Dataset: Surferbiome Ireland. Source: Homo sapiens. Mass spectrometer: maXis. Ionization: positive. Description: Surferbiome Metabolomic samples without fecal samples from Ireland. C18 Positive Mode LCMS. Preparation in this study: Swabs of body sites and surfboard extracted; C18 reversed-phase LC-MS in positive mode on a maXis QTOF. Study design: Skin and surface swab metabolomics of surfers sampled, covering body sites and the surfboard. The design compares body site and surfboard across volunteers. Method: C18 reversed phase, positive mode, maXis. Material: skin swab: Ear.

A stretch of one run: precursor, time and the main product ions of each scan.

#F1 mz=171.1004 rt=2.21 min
peak_mz & rel. int. [%] \\
95.049 & 26 \\
107.055 & 36 \\
111.044 & 25 \\
113.967 & 35 \\
118.045 & 42 \\
125.098 & 79 \\
129.980 & 31 \\
130.062 & 26 \\
130.085 & 37 \\
153.055 & 28 \\
153.087 & 100 \\
155.110 & 41 \\
164.102 & 34 \\
171.103 & 26 \\

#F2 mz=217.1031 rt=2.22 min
peak_mz & rel. int. [%] \\
105.033 & 100 \\
117.065 & 33 \\
141.050 & 36 \\
155.103 & 21 \\
157.082 & 31 \\
164.865 & 3 \\
182.090 & 20 \\
183.098 & 22 \\
184.920 & 28 \\
194.962 & 32 \\
195.046 & 31 \\
197.008 & 29 \\
199.131 & 36 \\
201.147 & 28 \\
215.033 & 29 \\
215.085 & 16 \\
217.105 & 26 \\

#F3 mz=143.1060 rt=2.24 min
peak_mz & rel. int. [%] \\
84.957 & 64 \\
107.084 & 100 \\
113.960 & 51 \\
118.963 & 32 \\
119.028 & 65 \\
125.099 & 38 \\
134.032 & 67 \\
140.833 & 38 \\
143.104 & 83 \\

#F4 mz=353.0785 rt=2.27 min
peak_mz & rel. int. [%] \\
89.060 & 40 \\
99.079 & 38 \\
135.076 & 38 \\
141.095 & 38 \\
195.081 & 42 \\
214.791 & 45 \\
226.090 & 45 \\
247.053 & 43 \\
249.142 & 43 \\
263.048 & 38 \\
285.069 & 39 \\
295.053 & 42 \\
311.185 & 63 \\
312.308 & 54 \\
348.207 & 37 \\
351.117 & 36 \\
351.216 & 100 \\
353.079 & 39 \\

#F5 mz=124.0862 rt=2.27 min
peak_mz & rel. int. [%] \\
91.024 & 100 \\
106.078 & 64 \\
106.993 & 56 \\
124.087 & 61 \\

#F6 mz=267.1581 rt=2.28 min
peak_mz & rel. int. [%] \\
97.063 & 17 \\
99.041 & 22 \\
122.101 & 19 \\
155.063 & 20 \\
155.108 & 21 \\
174.097 & 20 \\
197.033 & 23 \\
209.078 & 17 \\
223.061 & 16 \\
239.236 & 19 \\
243.920 & 19 \\
247.985 & 21 \\
250.144 & 16 \\
251.138 & 15 \\
251.170 & 16 \\
251.195 & 16 \\
260.828 & 25 \\
267.157 & 100 \\

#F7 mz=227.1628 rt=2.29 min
peak_mz & rel. int. [%] \\
95.083 & 18 \\
99.077 & 17 \\
105.035 & 38 \\
105.069 & 16 \\
121.106 & 18 \\
123.078 & 14 \\
149.059 & 100 \\
150.063 & 15 \\
151.113 & 14 \\
163.154 & 12 \\
169.049 & 15 \\
193.121 & 13 \\
205.077 & 15 \\
209.116 & 14 \\
209.179 & 14 \\
211.098 & 62 \\
212.096 & 27 \\
212.988 & 17 \\

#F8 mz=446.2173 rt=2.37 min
peak_mz & rel. int. [%] \\
132.100 & 100 \\
147.075 & 28 \\
179.087 & 28 \\
233.074 & 52 \\
236.095 & 27 \\
236.132 & 26 \\
284.013 & 30 \\
287.097 & 30 \\
290.197 & 29 \\
306.992 & 36 \\
317.133 & 29 \\
326.091 & 36 \\
343.004 & 27 \\
347.210 & 31 \\
365.156 & 26 \\
366.194 & 38 \\
388.985 & 29 \\
408.055 & 27 \\

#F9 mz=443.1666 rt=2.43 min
peak_mz & rel. int. [%] \\
86.097 & 17 \\
132.098 & 17 \\
147.968 & 16 \\
149.060 & 12 \\
179.071 & 11 \\
185.066 & 16 \\
207.083 & 13 \\
233.076 & 100 \\
234.075 & 18 \\
259.149 & 17 \\
268.255 & 16 \\
312.179 & 15 \\
335.021 & 13 \\
382.235 & 14 \\
407.063 & 11 \\
409.046 & 12 \\
409.068 & 13 \\
440.773 & 11 \\

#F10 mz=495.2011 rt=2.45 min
peak_mz & rel. int. [%] \\
233.078 & 43 \\
243.086 & 42 \\
245.067 & 40 \\
285.062 & 36 \\
292.086 & 36 \\
335.101 & 47 \\
336.971 & 39 \\
337.108 & 100 \\
339.109 & 83 \\
342.073 & 32 \\
376.181 & 35 \\
391.053 & 56 \\
409.216 & 35 \\
428.074 & 34 \\
435.049 & 35 \\
461.007 & 43 \\
472.227 & 39 \\
475.000 & 49 \\

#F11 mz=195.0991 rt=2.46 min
peak_mz & rel. int. [%] \\
89.057 & 64 \\
92.124 & 54 \\
125.062 & 69 \\
135.044 & 82 \\
150.130 & 65 \\
151.040 & 42 \\
152.082 & 88 \\
154.087 & 19 \\
172.976 & 69 \\
177.115 & 100 \\
179.106 & 36 \\

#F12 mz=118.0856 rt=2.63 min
peak_mz & rel. int. [%] \\
100.011 & 18 \\
107.947 & 16 \\
113.965 & 19 \\
118.086 & 100 \\

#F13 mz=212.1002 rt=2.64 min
peak_mz & rel. int. [%] \\
75.887 & 5 \\
105.033 & 44 \\
105.898 & 5 \\
106.036 & 8 \\
124.075 & 6 \\
125.060 & 7 \\
131.084 & 6 \\
133.101 & 7 \\
137.963 & 7 \\
139.126 & 6 \\
148.120 & 5 \\
149.059 & 100 \\
150.063 & 14 \\
151.087 & 5 \\
152.066 & 6 \\
175.152 & 5 \\
195.123 & 7 \\
209.130 & 5 \\

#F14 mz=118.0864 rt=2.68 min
peak_mz & rel. int. [%] \\
97.026 & 26 \\
118.086 & 100 \\

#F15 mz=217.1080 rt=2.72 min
peak_mz & rel. int. [%] \\
105.033 & 81 \\
113.058 & 25 \\
115.045 & 57 \\
149.114 & 7 \\
157.087 & 33 \\
159.102 & 25 \\
172.998 & 31 \\
173.076 & 36 \\
179.005 & 49 \\
181.088 & 27 \\
183.101 & 32 \\
186.038 & 41 \\
195.049 & 100 \\
197.013 & 21 \\
199.165 & 29 \\
201.111 & 30 \\
215.027 & 38 \\
217.105 & 99 \\

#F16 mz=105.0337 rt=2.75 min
peak_mz & rel. int. [%] \\
84.068 & 2 \\
105.034 & 100 \\

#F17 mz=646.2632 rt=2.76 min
peak_mz & rel. int. [%] \\
149.060 & 81 \\
150.063 & 18 \\
222.145 & 16 \\
241.885 & 13 \\
260.027 & 15 \\
267.062 & 15 \\
304.889 & 13 \\
310.948 & 14 \\
315.123 & 50 \\
315.176 & 14 \\
332.147 & 19 \\
335.160 & 13 \\
337.104 & 100 \\
337.172 & 14 \\
337.209 & 30 \\
477.730 & 18 \\
548.895 & 15 \\
624.149 & 13 \\

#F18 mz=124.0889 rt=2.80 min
peak_mz & rel. int. [%] \\
123.041 & 67 \\
123.058 & 46 \\
123.111 & 41 \\
124.037 & 74 \\
124.089 & 100 \\

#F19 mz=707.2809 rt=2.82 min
peak_mz & rel. int. [%] \\
97.002 & 8 \\
243.105 & 8 \\
249.048 & 8 \\
265.140 & 7 \\
273.227 & 8 \\
318.909 & 9 \\
340.212 & 8 \\
363.059 & 8 \\
365.137 & 100 \\
366.139 & 15 \\
366.788 & 9 \\
367.146 & 17 \\
368.091 & 8 \\
395.062 & 8 \\
409.057 & 12 \\
458.744 & 10 \\
608.025 & 9 \\
631.095 & 8 \\

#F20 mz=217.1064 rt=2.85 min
peak_mz & rel. int. [%] \\
101.057 & 33 \\
105.034 & 63 \\
110.998 & 28 \\
116.007 & 28 \\
123.083 & 35 \\
140.000 & 29 \\
144.112 & 28 \\
155.068 & 37 \\
160.990 & 38 \\
179.002 & 30 \\
183.062 & 35 \\
183.100 & 91 \\
194.136 & 47 \\
195.047 & 51 \\
197.013 & 44 \\
201.007 & 32 \\
201.215 & 28 \\
217.105 & 100 \\

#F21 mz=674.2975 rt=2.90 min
peak_mz & rel. int. [%] \\
163.073 & 100 \\
164.085 & 18 \\
193.107 & 21 \\
269.057 & 19 \\
315.115 & 15 \\
316.125 & 19 \\
322.758 & 18 \\
335.185 & 17 \\
337.106 & 38 \\
343.161 & 35 \\
360.169 & 17 \\
363.225 & 20 \\
365.136 & 58 \\
365.173 & 20 \\
376.355 & 17 \\
431.078 & 19 \\
480.017 & 14 \\
554.033 & 15 \\

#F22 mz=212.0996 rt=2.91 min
peak_mz & rel. int. [%] \\
85.067 & 6 \\
95.085 & 5 \\
102.095 & 5 \\
105.033 & 46 \\
106.034 & 6 \\
137.098 & 7 \\
148.985 & 5 \\
149.060 & 100 \\
149.097 & 5 \\
149.962 & 6 \\
150.064 & 30 \\
151.065 & 6 \\
155.081 & 9 \\
185.055 & 5 \\
193.085 & 5 \\
193.157 & 5 \\
195.101 & 4 \\
202.073 & 6 \\

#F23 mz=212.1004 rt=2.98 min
peak_mz & rel. int. [%] \\
89.059 & 5 \\
92.059 & 5 \\
98.056 & 5 \\
105.035 & 27 \\
106.036 & 7 \\
121.104 & 6 \\
135.077 & 6 \\
149.060 & 100 \\
150.064 & 14 \\
155.066 & 5 \\
165.102 & 7 \\
165.133 & 5 \\
167.070 & 5 \\
169.082 & 5 \\
169.119 & 5 \\
193.995 & 5 \\
199.041 & 5 \\
209.058 & 6 \\

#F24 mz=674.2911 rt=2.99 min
peak_mz & rel. int. [%] \\
124.077 & 32 \\
149.061 & 53 \\
163.030 & 33 \\
163.073 & 36 \\
233.076 & 28 \\
289.101 & 35 \\
317.161 & 27 \\
322.883 & 36 \\
332.146 & 37 \\
337.101 & 68 \\
343.148 & 60 \\
343.192 & 29 \\
355.279 & 33 \\
365.133 & 100 \\
400.119 & 30 \\
485.187 & 29 \\
514.250 & 39 \\
523.132 & 26 \\

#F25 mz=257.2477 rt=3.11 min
peak_mz & rel. int. [%] \\
89.063 & 49 \\
101.059 & 32 \\
105.034 & 44 \\
123.127 & 40 \\
129.057 & 48 \\
145.133 & 47 \\
151.074 & 48 \\
164.072 & 37 \\
181.091 & 46 \\
197.108 & 38 \\
200.100 & 54 \\
223.130 & 35 \\
223.165 & 35 \\
238.159 & 41 \\
238.991 & 42 \\
239.130 & 60 \\
241.153 & 29 \\
257.249 & 100 \\

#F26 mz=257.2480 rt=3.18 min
peak_mz & rel. int. [%] \\
77.967 & 46 \\
93.067 & 45 \\
101.055 & 47 \\
103.074 & 57 \\
107.084 & 48 \\
117.101 & 52 \\
118.093 & 45 \\
133.083 & 41 \\
161.097 & 41 \\
163.078 & 100 \\
168.153 & 47 \\
176.987 & 50 \\
197.189 & 41 \\
201.182 & 47 \\
215.030 & 48 \\
220.250 & 44 \\
221.151 & 47 \\
257.245 & 83 \\

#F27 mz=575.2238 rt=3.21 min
peak_mz & rel. int. [%] \\
114.020 & 10 \\
177.113 & 10 \\
233.081 & 15 \\
261.108 & 8 \\
262.113 & 8 \\
265.135 & 11 \\
283.159 & 9 \\
291.013 & 9 \\
298.168 & 9 \\
317.186 & 9 \\
319.054 & 8 \\
337.103 & 61 \\
338.106 & 20 \\
339.098 & 11 \\
364.416 & 8 \\
365.137 & 100 \\
366.138 & 17 \\
436.091 & 9 \\

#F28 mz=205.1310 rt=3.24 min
peak_mz & rel. int. [%] \\
97.968 & 4 \\
105.034 & 24 \\
117.944 & 10 \\
123.078 & 11 \\
127.080 & 13 \\
132.076 & 6 \\
160.985 & 15 \\
165.107 & 11 \\
178.116 & 9 \\
179.125 & 8 \\
181.013 & 10 \\
187.100 & 12 \\
189.021 & 10 \\
196.941 & 11 \\
205.130 & 100 \\

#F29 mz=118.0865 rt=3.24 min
peak_mz & rel. int. [%] \\
104.922 & 2 \\
118.086 & 100 \\

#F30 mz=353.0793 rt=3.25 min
peak_mz & rel. int. [%] \\
123.111 & 34 \\
148.116 & 39 \\
171.138 & 87 \\
183.094 & 67 \\
185.074 & 29 \\
215.021 & 78 \\
231.125 & 49 \\
250.113 & 82 \\
253.095 & 55 \\
293.910 & 45 \\
295.049 & 70 \\
313.200 & 59 \\
325.148 & 28 \\
334.200 & 57 \\
336.216 & 33 \\
348.226 & 32 \\
351.147 & 61 \\
351.214 & 100 \\

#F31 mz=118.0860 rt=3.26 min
peak_mz & rel. int. [%] \\
91.053 & 13 \\
118.086 & 100 \\

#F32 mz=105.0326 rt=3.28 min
peak_mz & rel. int. [%] \\
90.022 & 23 \\
95.049 & 25 \\
99.955 & 10 \\
102.934 & 5 \\
105.033 & 100 \\

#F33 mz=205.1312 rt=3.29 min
peak_mz & rel. int. [%] \\
99.081 & 53 \\
143.072 & 38 \\
151.077 & 49 \\
159.119 & 5 \\
170.087 & 27 \\
178.123 & 33 \\
179.005 & 58 \\
182.971 & 33 \\
187.097 & 51 \\
196.052 & 5 \\
202.082 & 57 \\
205.130 & 100 \\

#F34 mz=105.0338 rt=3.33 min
peak_mz & rel. int. [%] \\
93.009 & 54 \\
93.027 & 46 \\
105.036 & 100 \\

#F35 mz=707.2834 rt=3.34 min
peak_mz & rel. int. [%] \\
163.099 & 13 \\
216.142 & 11 \\
229.156 & 12 \\
251.079 & 13 \\
255.025 & 12 \\
307.153 & 12 \\
331.173 & 13 \\
337.107 & 23 \\
338.115 & 11 \\
365.138 & 100 \\
366.142 & 43 \\
367.145 & 13 \\
408.064 & 12 \\
409.062 & 21 \\
435.029 & 14 \\
437.043 & 16 \\
492.078 & 12 \\
657.290 & 12 \\

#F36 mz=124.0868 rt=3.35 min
peak_mz & rel. int. [%] \\
84.959 & 57 \\
97.110 & 45 \\
100.095 & 16 \\
107.086 & 55 \\
124.089 & 100 \\

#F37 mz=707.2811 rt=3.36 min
peak_mz & rel. int. [%] \\
120.067 & 9 \\
304.178 & 7 \\
335.189 & 7 \\
335.965 & 11 \\
337.107 & 9 \\
339.120 & 7 \\
354.901 & 7 \\
358.968 & 7 \\
365.136 & 100 \\
365.202 & 8 \\
366.137 & 28 \\
366.186 & 8 \\
367.142 & 7 \\
391.986 & 9 \\
395.062 & 8 \\
454.170 & 8 \\
495.780 & 7 \\
614.202 & 7 \\

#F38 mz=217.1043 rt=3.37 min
peak_mz & rel. int. [%] \\
97.102 & 33 \\
97.925 & 27 \\
99.041 & 22 \\
105.035 & 31 \\
113.098 & 27 \\
128.949 & 38 \\
140.047 & 18 \\
155.113 & 22 \\
167.036 & 29 \\
179.003 & 30 \\
183.097 & 22 \\
197.005 & 20 \\
199.095 & 26 \\
199.996 & 25 \\
201.094 & 33 \\
215.001 & 22 \\
215.027 & 22 \\
217.103 & 100 \\

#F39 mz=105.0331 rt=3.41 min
peak_mz & rel. int. [%] \\
105.034 & 100 \\
105.065 & 38 \\

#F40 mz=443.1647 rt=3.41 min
peak_mz & rel. int. [%] \\
132.102 & 30 \\
143.119 & 30 \\
233.079 & 100 \\
233.112 & 26 \\
234.083 & 23 \\
284.087 & 24 \\
286.087 & 28 \\
303.027 & 27 \\
317.197 & 32 \\
319.147 & 30 \\
333.110 & 27 \\
343.166 & 27 \\
349.975 & 32 \\
384.957 & 28 \\
407.067 & 26 \\
409.192 & 24 \\
418.090 & 27 \\
428.762 & 25 \\

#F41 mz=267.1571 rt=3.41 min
peak_mz & rel. int. [%] \\
83.026 & 65 \\
99.045 & 64 \\
111.084 & 35 \\
115.073 & 54 \\
123.080 & 46 \\
129.055 & 51 \\
140.070 & 48 \\
162.905 & 52 \\
187.146 & 31 \\
193.126 & 41 \\
207.131 & 33 \\
209.123 & 63 \\
231.140 & 63 \\
239.141 & 42 \\
248.133 & 32 \\
258.033 & 37 \\
265.148 & 60 \\
267.158 & 100 \\

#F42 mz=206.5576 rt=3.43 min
peak_mz & rel. int. [%] \\
105.031 & 69 \\
147.992 & 64 \\
149.019 & 100 \\
164.964 & 61 \\
165.115 & 24 \\
178.115 & 20 \\
189.161 & 68 \\
191.024 & 77 \\
193.207 & 18 \\
195.051 & 97 \\
196.907 & 51 \\
197.019 & 66 \\

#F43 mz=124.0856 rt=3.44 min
peak_mz & rel. int. [%] \\
82.022 & 34 \\
91.024 & 44 \\
100.033 & 33 \\
101.029 & 32 \\
102.037 & 35 \\
104.081 & 28 \\
109.034 & 40 \\
124.086 & 100 \\

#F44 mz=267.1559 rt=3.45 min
peak_mz & rel. int. [%] \\
99.043 & 46 \\
115.077 & 35 \\
155.105 & 29 \\
161.127 & 41 \\
181.988 & 32 \\
183.102 & 45 \\
189.131 & 46 \\
193.137 & 56 \\
205.125 & 34 \\
208.117 & 30 \\
209.076 & 35 \\
209.113 & 64 \\
228.912 & 39 \\
233.051 & 50 \\
242.027 & 6 \\
248.947 & 24 \\
249.054 & 58 \\
267.157 & 100 \\

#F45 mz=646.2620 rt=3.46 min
peak_mz & rel. int. [%] \\
149.058 & 52 \\
150.057 & 27 \\
233.075 & 13 \\
283.109 & 13 \\
315.120 & 56 \\
316.129 & 25 \\
329.175 & 14 \\
331.118 & 15 \\
331.212 & 16 \\
335.087 & 14 \\
335.178 & 14 \\
337.104 & 100 \\
353.027 & 15 \\
393.207 & 18 \\
437.225 & 13 \\
443.080 & 13 \\
529.156 & 17 \\
641.258 & 13 \\

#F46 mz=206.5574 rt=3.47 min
peak_mz & rel. int. [%] \\
101.003 & 47 \\
105.032 & 89 \\
107.045 & 43 \\
141.086 & 37 \\
145.100 & 29 \\
147.075 & 34 \\
153.040 & 45 \\
160.983 & 26 \\
164.113 & 52 \\
167.067 & 29 \\
179.002 & 36 \\
183.008 & 42 \\
187.140 & 34 \\
188.118 & 36 \\
189.112 & 38 \\
190.116 & 48 \\
191.134 & 25 \\
195.054 & 100 \\

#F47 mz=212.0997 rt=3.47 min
peak_mz & rel. int. [%] \\
89.055 & 8 \\
99.047 & 10 \\
105.033 & 36 \\
106.855 & 10 \\
123.076 & 6 \\
125.051 & 7 \\
135.113 & 8 \\
137.133 & 6 \\
149.059 & 100 \\
150.065 & 21 \\
151.111 & 8 \\
152.068 & 6 \\
155.105 & 8 \\
169.988 & 7 \\
170.038 & 6 \\
170.904 & 7 \\
175.053 & 7 \\
195.135 & 7 \\

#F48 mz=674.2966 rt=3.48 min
peak_mz & rel. int. [%] \\
105.034 & 37 \\
149.063 & 20 \\
163.074 & 100 \\
165.077 & 19 \\
256.134 & 19 \\
297.290 & 15 \\
315.119 & 33 \\
317.973 & 15 \\
322.994 & 18 \\
337.107 & 19 \\
343.149 & 16 \\
344.146 & 15 \\
349.183 & 15 \\
361.175 & 15 \\
365.137 & 36 \\
425.931 & 22 \\
523.219 & 15 \\
645.776 & 17 \\

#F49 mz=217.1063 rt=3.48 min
peak_mz & rel. int. [%] \\
93.069 & 40 \\
105.039 & 61 \\
113.098 & 63 \\
119.006 & 51 \\
122.028 & 59 \\
125.091 & 42 \\
140.094 & 53 \\
155.115 & 46 \\
158.018 & 53 \\
178.999 & 42 \\
181.085 & 53 \\
182.122 & 84 \\
191.129 & 45 \\
197.004 & 56 \\
199.092 & 100 \\
200.103 & 42 \\
207.046 & 44 \\
217.106 & 78 \\

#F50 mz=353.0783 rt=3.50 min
peak_mz & rel. int. [%] \\
80.942 & 65 \\
103.078 & 58 \\
105.030 & 70 \\
143.005 & 100 \\
183.097 & 91 \\
202.110 & 61 \\
215.018 & 77 \\
215.141 & 72 \\
233.072 & 62 \\
234.078 & 64 \\
250.153 & 82 \\
267.052 & 85 \\
285.039 & 65 \\
295.043 & 78 \\
313.103 & 74 \\
334.298 & 74 \\
351.062 & 80 \\
353.079 & 85 \\

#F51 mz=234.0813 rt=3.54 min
peak_mz & rel. int. [%] \\
85.944 & 31 \\
112.961 & 15 \\
113.058 & 6 \\
131.111 & 18 \\
139.147 & 9 \\
159.114 & 18 \\
165.210 & 27 \\
176.060 & 17 \\
177.037 & 15 \\
178.954 & 18 \\
198.016 & 21 \\
199.095 & 14 \\
206.060 & 13 \\
211.948 & 23 \\
227.957 & 25 \\
230.790 & 14 \\
232.005 & 17 \\
234.083 & 100 \\

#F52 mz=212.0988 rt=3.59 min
peak_mz & rel. int. [%] \\
95.085 & 9 \\
97.065 & 8 \\
105.033 & 29 \\
106.036 & 17 \\
111.082 & 7 \\
119.143 & 9 \\
125.058 & 8 \\
135.083 & 7 \\
138.131 & 7 \\
149.060 & 100 \\
150.062 & 27 \\
152.004 & 9 \\
177.092 & 7 \\
177.129 & 6 \\
195.087 & 9 \\
195.120 & 16 \\
198.064 & 9 \\
198.873 & 9 \\

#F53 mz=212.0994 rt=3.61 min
peak_mz & rel. int. [%] \\
89.057 & 5 \\
105.033 & 26 \\
106.035 & 4 \\
121.106 & 4 \\
149.060 & 100 \\
149.853 & 5 \\
150.063 & 34 \\
152.070 & 4 \\
155.078 & 5 \\
155.911 & 4 \\
169.125 & 4 \\
172.953 & 4 \\
174.079 & 4 \\
175.145 & 4 \\
180.121 & 4 \\
195.123 & 4 \\
196.136 & 4 \\
197.016 & 4 \\

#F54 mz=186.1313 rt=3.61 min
peak_mz & rel. int. [%] \\
105.034 & 36 \\
107.049 & 38 \\
121.106 & 32 \\
123.074 & 20 \\
123.129 & 41 \\
125.057 & 44 \\
125.093 & 34 \\
125.988 & 43 \\
127.071 & 23 \\
127.091 & 37 \\
128.065 & 52 \\
140.145 & 46 \\
141.088 & 48 \\
145.100 & 58 \\
151.018 & 53 \\
163.118 & 100 \\
164.110 & 45 \\
169.090 & 39 \\

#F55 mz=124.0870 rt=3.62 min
peak_mz & rel. int. [%] \\
106.076 & 16 \\
108.042 & 18 \\
124.088 & 100 \\

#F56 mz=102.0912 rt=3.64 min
peak_mz & rel. int. [%] \\
79.017 & 34 \\
84.956 & 17 \\
85.016 & 24 \\
88.022 & 100 \\
89.025 & 27 \\
97.027 & 61 \\
99.908 & 7 \\
100.075 & 17 \\
102.094 & 25 \\

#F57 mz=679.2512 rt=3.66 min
peak_mz & rel. int. [%] \\
337.106 & 40 \\
338.107 & 10 \\
339.111 & 2 \\
365.136 & 100 \\
366.139 & 22 \\
366.224 & 2 \\
368.279 & 2 \\

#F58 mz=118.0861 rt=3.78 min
peak_mz & rel. int. [%] \\
112.143 & 24 \\
118.087 & 100 \\

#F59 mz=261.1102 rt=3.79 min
peak_mz & rel. int. [%] \\
87.862 & 2 \\
101.053 & 16 \\
130.986 & 18 \\
147.995 & 21 \\
149.097 & 11 \\
162.011 & 18 \\
176.099 & 19 \\
207.134 & 16 \\
207.177 & 6 \\
209.153 & 10 \\
221.047 & 24 \\
225.159 & 14 \\
242.095 & 12 \\
243.114 & 21 \\
243.222 & 19 \\
244.231 & 22 \\
261.110 & 100 \\

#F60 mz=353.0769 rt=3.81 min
peak_mz & rel. int. [%] \\
161.134 & 38 \\
165.003 & 43 \\
166.082 & 38 \\
182.976 & 33 \\
205.071 & 33 \\
215.024 & 41 \\
217.025 & 13 \\
255.095 & 25 \\
266.295 & 35 \\
267.062 & 35 \\
311.126 & 33 \\
311.186 & 73 \\
334.298 & 30 \\
335.207 & 25 \\
349.109 & 22 \\
351.171 & 35 \\
351.214 & 100 \\
353.075 & 43 \\

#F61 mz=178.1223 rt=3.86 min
peak_mz & rel. int. [%] \\
88.895 & 3 \\
97.991 & 17 \\
105.034 & 39 \\
115.981 & 25 \\
119.071 & 26 \\
120.058 & 41 \\
121.062 & 37 \\
128.951 & 22 \\
140.958 & 20 \\
178.123 & 100 \\

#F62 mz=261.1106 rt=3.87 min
peak_mz & rel. int. [%] \\
84.959 & 27 \\
99.051 & 18 \\
116.916 & 15 \\
127.113 & 23 \\
143.069 & 26 \\
148.947 & 3 \\
172.998 & 22 \\
183.108 & 23 \\
185.044 & 24 \\
202.110 & 30 \\
203.066 & 21 \\
207.142 & 21 \\
210.152 & 26 \\
225.183 & 22 \\
226.187 & 22 \\
243.130 & 18 \\
252.786 & 30 \\
261.108 & 100 \\

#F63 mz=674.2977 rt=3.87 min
peak_mz & rel. int. [%] \\
105.034 & 20 \\
149.055 & 37 \\
163.079 & 19 \\
209.105 & 20 \\
217.090 & 27 \\
268.125 & 20 \\
307.138 & 23 \\
316.967 & 19 \\
318.051 & 22 \\
321.007 & 23 \\
337.100 & 62 \\
342.173 & 20 \\
343.155 & 32 \\
349.202 & 20 \\
360.174 & 23 \\
365.136 & 100 \\
371.213 & 23 \\
513.124 & 19 \\

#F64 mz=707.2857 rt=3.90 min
peak_mz & rel. int. [%] \\
245.077 & 10 \\
285.069 & 10 \\
288.159 & 10 \\
305.142 & 15 \\
306.999 & 12 \\
309.208 & 12 \\
337.105 & 35 \\
340.065 & 12 \\
365.137 & 100 \\
366.141 & 14 \\
368.888 & 11 \\
408.055 & 12 \\
420.072 & 10 \\
439.039 & 11 \\
547.079 & 11 \\
585.119 & 10 \\
652.624 & 15 \\
705.133 & 12 \\

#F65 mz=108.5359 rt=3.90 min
peak_mz & rel. int. [%] \\
92.418 & 6 \\
98.510 & 100 \\

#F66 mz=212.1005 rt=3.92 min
peak_mz & rel. int. [%] \\
81.062 & 9 \\
97.995 & 9 \\
105.034 & 46 \\
106.036 & 8 \\
124.044 & 7 \\
126.062 & 8 \\
133.084 & 6 \\
149.059 & 100 \\
149.950 & 12 \\
150.059 & 23 \\
150.089 & 7 \\
152.004 & 7 \\
153.082 & 6 \\
155.071 & 6 \\
170.980 & 9 \\
190.009 & 8 \\
195.121 & 7 \\
203.143 & 9 \\

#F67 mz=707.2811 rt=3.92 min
peak_mz & rel. int. [%] \\
171.102 & 10 \\
181.083 & 12 \\
205.020 & 10 \\
260.123 & 9 \\
337.101 & 14 \\
365.137 & 100 \\
366.146 & 11 \\
367.141 & 16 \\
367.214 & 8 \\
387.152 & 11 \\
395.056 & 9 \\
408.099 & 9 \\
408.822 & 10 \\
409.045 & 10 \\
410.923 & 10 \\
461.144 & 9 \\
608.240 & 11 \\
704.794 & 12 \\

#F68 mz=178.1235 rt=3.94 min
peak_mz & rel. int. [%] \\
98.064 & 34 \\
101.097 & 30 \\
117.879 & 3 \\
119.052 & 35 \\
141.954 & 35 \\
142.091 & 23 \\
147.084 & 38 \\
159.079 & 27 \\
166.038 & 15 \\
178.125 & 100 \\

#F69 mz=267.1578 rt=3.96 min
peak_mz & rel. int. [%] \\
93.069 & 30 \\
95.087 & 26 \\
99.053 & 27 \\
105.030 & 28 \\
109.101 & 24 \\
117.980 & 18 \\
121.099 & 23 \\
123.113 & 26 \\
138.024 & 19 \\
163.032 & 24 \\
170.977 & 28 \\
175.001 & 20 \\
175.106 & 24 \\
179.151 & 28 \\
207.106 & 32 \\
209.125 & 28 \\
251.236 & 31 \\
267.156 & 100 \\

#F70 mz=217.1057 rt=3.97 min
peak_mz & rel. int. [%] \\
105.033 & 36 \\
131.975 & 48 \\
145.100 & 51 \\
148.040 & 42 \\
169.090 & 40 \\
173.131 & 16 \\
175.096 & 52 \\
179.002 & 38 \\
181.083 & 26 \\
183.107 & 93 \\
195.050 & 50 \\
195.179 & 14 \\
197.027 & 56 \\
199.997 & 45 \\
204.048 & 86 \\
215.021 & 51 \\
215.053 & 7 \\
217.103 & 100 \\

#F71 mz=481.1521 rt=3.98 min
peak_mz & rel. int. [%] \\
101.059 & 33 \\
134.068 & 24 \\
205.034 & 25 \\
218.134 & 30 \\
281.726 & 24 \\
300.090 & 26 \\
305.100 & 33 \\
335.185 & 38 \\
335.655 & 28 \\
337.104 & 100 \\
338.107 & 82 \\
349.224 & 25 \\
365.141 & 20 \\
372.102 & 18 \\
395.081 & 27 \\
421.132 & 25 \\
458.012 & 22 \\
467.320 & 23 \\

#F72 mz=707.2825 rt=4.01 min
peak_mz & rel. int. [%] \\
243.076 & 14 \\
244.908 & 11 \\
310.145 & 12 \\
313.026 & 13 \\
337.104 & 27 \\
338.112 & 13 \\
365.137 & 100 \\
365.192 & 14 \\
366.144 & 33 \\
387.109 & 13 \\
389.196 & 14 \\
395.053 & 11 \\
409.236 & 11 \\
475.957 & 13 \\
505.926 & 13 \\
524.551 & 11 \\
584.051 & 11 \\
666.232 & 11 \\

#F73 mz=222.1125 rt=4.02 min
peak_mz & rel. int. [%] \\
87.042 & 47 \\
133.099 & 45 \\
139.077 & 57 \\
178.123 & 51 \\
179.087 & 49 \\
186.127 & 38 \\
195.037 & 33 \\
203.069 & 32 \\
205.148 & 45 \\
215.027 & 13 \\
218.821 & 41 \\
222.110 & 100 \\

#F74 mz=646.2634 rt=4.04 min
peak_mz & rel. int. [%] \\
83.046 & 15 \\
114.107 & 13 \\
149.061 & 78 \\
185.098 & 22 \\
281.266 & 16 \\
302.187 & 14 \\
315.124 & 46 \\
332.146 & 30 \\
337.102 & 100 \\
338.096 & 18 \\
338.213 & 14 \\
365.133 & 25 \\
367.157 & 14 \\
389.043 & 13 \\
399.082 & 16 \\
417.936 & 14 \\
490.971 & 14 \\
509.111 & 16 \\
